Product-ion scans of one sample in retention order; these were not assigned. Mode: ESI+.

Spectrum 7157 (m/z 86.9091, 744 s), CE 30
86.909, 100.0

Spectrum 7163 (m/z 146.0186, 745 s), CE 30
87.044, 100.0
60.081, 48.6

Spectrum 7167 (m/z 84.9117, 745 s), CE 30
84.912, 100.0

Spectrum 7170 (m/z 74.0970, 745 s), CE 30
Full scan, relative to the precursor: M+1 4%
74.097, 100.0
56.050, 34.4
57.034, 15.3
70.066, 2.0

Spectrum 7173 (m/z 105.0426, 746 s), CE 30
61.085, 100.0
83.098, 39.9
60.081, 39.0
90.076, 34.2

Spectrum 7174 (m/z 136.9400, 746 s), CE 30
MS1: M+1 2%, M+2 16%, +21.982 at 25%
119.995, 100.0
75.949, 99.3
112.024, 97.5
72.921, 95.7
82.951, 91.7
94.066, 85.8

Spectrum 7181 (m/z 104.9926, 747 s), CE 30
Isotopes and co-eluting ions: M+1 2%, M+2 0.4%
61.085, 100.0
60.081, 47.4
63.943, 24.5
64.017, 24.4
81.899, 22.9

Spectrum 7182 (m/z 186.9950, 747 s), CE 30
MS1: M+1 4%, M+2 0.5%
104.993, 100.0

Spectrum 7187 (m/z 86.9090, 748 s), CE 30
86.909, 100.0

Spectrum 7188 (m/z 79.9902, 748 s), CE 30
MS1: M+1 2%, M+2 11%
53.039, 100.0
73.965, 57.3
70.958, 50.8

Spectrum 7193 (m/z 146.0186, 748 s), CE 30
87.044, 100.0
60.081, 43.5
104.067, 4.1

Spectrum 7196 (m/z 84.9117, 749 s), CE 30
84.912, 100.0

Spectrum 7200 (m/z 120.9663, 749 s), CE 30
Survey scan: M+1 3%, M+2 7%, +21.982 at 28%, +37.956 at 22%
57.259, 100.0
117.906, 93.3
111.183, 90.9
100.351, 89.6
62.724, 89.0
79.553, 88.9
101.264, 87.8
84.127, 86.1
50.765, 82.6
56.157, 76.3

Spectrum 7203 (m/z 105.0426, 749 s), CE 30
61.085, 100.0
60.081, 70.7
74.053, 32.5

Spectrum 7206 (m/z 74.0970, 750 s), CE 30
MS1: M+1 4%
74.097, 100.0
56.050, 36.5
57.034, 16.6
70.066, 2.1

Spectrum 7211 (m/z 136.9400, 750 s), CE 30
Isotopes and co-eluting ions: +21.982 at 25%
66.022, 100.0
89.959, 87.4

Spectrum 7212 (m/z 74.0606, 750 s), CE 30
56.050, 100.0
74.061, 81.5
57.034, 46.1
70.066, 4.1

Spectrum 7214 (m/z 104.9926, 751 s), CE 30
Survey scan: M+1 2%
61.085, 100.0
60.081, 43.2
52.924, 41.1
82.996, 36.8

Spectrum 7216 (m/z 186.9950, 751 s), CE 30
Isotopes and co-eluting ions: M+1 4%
104.993, 100.0

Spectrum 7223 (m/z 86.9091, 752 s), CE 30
86.909, 100.0

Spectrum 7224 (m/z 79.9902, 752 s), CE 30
53.039, 100.0
68.073, 23.0

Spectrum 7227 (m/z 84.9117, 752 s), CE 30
84.912, 100.0
84.962, 0.6

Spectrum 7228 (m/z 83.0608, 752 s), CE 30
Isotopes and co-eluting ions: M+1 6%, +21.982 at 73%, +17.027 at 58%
83.061, 100.0
56.050, 4.6
55.055, 1.7
55.030, 1.4
54.035, 0.7

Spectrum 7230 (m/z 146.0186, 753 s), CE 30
87.045, 100.0
60.081, 46.6

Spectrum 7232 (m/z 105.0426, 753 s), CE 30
61.085, 100.0
60.081, 95.5
69.913, 40.1
86.909, 35.7
83.885, 34.1
81.117, 33.6

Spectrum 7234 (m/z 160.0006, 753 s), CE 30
101.060, 100.0
60.081, 56.7
55.055, 12.0
83.050, 11.1

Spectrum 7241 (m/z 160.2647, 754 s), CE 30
101.060, 100.0
60.081, 58.4
83.050, 11.8
55.055, 10.9

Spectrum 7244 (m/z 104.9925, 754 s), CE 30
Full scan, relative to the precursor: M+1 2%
61.085, 100.0
60.082, 55.9
75.006, 45.1

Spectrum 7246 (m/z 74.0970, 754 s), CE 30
74.097, 100.0
56.050, 34.2
57.034, 15.9
70.066, 2.2

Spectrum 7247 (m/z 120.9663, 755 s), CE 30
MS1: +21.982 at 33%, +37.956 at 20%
52.940, 100.0
99.089, 97.5
102.119, 96.6

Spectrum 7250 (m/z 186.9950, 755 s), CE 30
104.993, 100.0

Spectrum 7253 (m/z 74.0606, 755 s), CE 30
56.050, 100.0
74.061, 86.6
57.034, 44.1
70.066, 6.3

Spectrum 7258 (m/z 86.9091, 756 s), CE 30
86.909, 100.0

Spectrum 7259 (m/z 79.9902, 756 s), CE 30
53.039, 100.0

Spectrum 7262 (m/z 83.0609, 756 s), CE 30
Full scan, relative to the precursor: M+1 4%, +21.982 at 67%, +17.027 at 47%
83.061, 100.0
56.050, 5.5
55.055, 2.2
55.030, 1.2
54.034, 0.8

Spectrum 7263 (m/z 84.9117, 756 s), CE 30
84.912, 100.0
84.963, 0.6

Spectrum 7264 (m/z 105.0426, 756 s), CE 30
61.085, 100.0
60.081, 53.1
62.075, 36.6
67.022, 35.9

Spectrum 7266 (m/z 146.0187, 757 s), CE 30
87.044, 100.0
60.081, 44.6
85.884, 8.4
91.052, 6.5
107.886, 6.1
51.897, 5.7

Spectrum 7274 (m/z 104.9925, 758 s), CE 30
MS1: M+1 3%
61.085, 100.0
60.082, 96.5
57.023, 57.9
89.020, 47.0

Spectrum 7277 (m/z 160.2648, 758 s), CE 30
101.060, 100.0
60.081, 58.0
83.050, 11.8
55.055, 11.7

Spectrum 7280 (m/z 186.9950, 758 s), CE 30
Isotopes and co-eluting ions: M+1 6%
104.993, 100.0

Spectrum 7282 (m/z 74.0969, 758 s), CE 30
74.097, 100.0
56.050, 36.7
57.034, 18.5
70.066, 2.4

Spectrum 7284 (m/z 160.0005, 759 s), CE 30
101.060, 100.0
60.081, 57.2
83.050, 12.2
55.055, 10.9

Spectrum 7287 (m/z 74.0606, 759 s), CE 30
56.050, 100.0
74.061, 84.1
57.034, 46.4
70.066, 5.3
58.066, 4.1

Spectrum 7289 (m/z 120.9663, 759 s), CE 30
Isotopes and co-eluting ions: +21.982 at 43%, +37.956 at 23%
65.093, 100.0
87.881, 94.4

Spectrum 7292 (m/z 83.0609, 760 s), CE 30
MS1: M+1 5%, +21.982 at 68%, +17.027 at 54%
83.061, 100.0
56.050, 4.6
55.030, 1.6
55.055, 1.2
54.035, 0.7

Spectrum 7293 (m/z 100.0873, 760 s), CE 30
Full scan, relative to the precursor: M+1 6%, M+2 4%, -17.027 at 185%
83.061, 100.0
100.087, 58.5
56.050, 10.3

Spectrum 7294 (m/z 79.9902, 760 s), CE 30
53.039, 100.0

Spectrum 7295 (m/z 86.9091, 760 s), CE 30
86.909, 100.0

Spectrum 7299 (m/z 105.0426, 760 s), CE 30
61.085, 100.0
60.081, 50.5
76.050, 31.0

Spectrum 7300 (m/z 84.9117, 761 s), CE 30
84.912, 100.0
85.076, 0.6
84.963, 0.5

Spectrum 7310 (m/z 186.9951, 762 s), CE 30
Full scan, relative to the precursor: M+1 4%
104.993, 100.0

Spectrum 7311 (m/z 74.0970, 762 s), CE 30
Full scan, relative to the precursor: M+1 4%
74.097, 100.0
56.050, 34.9
57.034, 16.3
70.066, 2.0

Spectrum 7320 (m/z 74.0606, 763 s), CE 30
56.050, 100.0
74.061, 98.1
57.034, 45.8
70.066, 6.6

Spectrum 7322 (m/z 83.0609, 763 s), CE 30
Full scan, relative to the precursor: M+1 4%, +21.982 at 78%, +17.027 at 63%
83.061, 100.0
56.050, 4.9
55.030, 1.7
54.034, 1.0
55.055, 0.9

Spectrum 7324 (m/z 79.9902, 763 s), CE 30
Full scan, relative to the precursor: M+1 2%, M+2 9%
53.039, 100.0
59.053, 33.9
52.052, 31.2

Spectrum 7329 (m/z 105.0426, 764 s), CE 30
60.081, 100.0
61.085, 69.6
67.991, 33.8

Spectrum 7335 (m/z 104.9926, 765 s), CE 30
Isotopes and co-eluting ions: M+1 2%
60.081, 100.0
61.085, 60.5
80.913, 57.6

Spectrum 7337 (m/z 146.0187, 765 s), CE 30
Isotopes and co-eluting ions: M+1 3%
87.045, 100.0
60.081, 36.3
128.071, 10.6
101.121, 5.5

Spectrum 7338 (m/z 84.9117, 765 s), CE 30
84.912, 100.0
85.077, 0.9

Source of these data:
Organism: Mus musculus
MS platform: Thermo Q Exactive HF-X Orbitrap
Genotype: wild type
Method: HILIC positive mode
Material: Liver
Extract: acetonitrile/methanol/water 4/4/2
Treatment: fed (control)
This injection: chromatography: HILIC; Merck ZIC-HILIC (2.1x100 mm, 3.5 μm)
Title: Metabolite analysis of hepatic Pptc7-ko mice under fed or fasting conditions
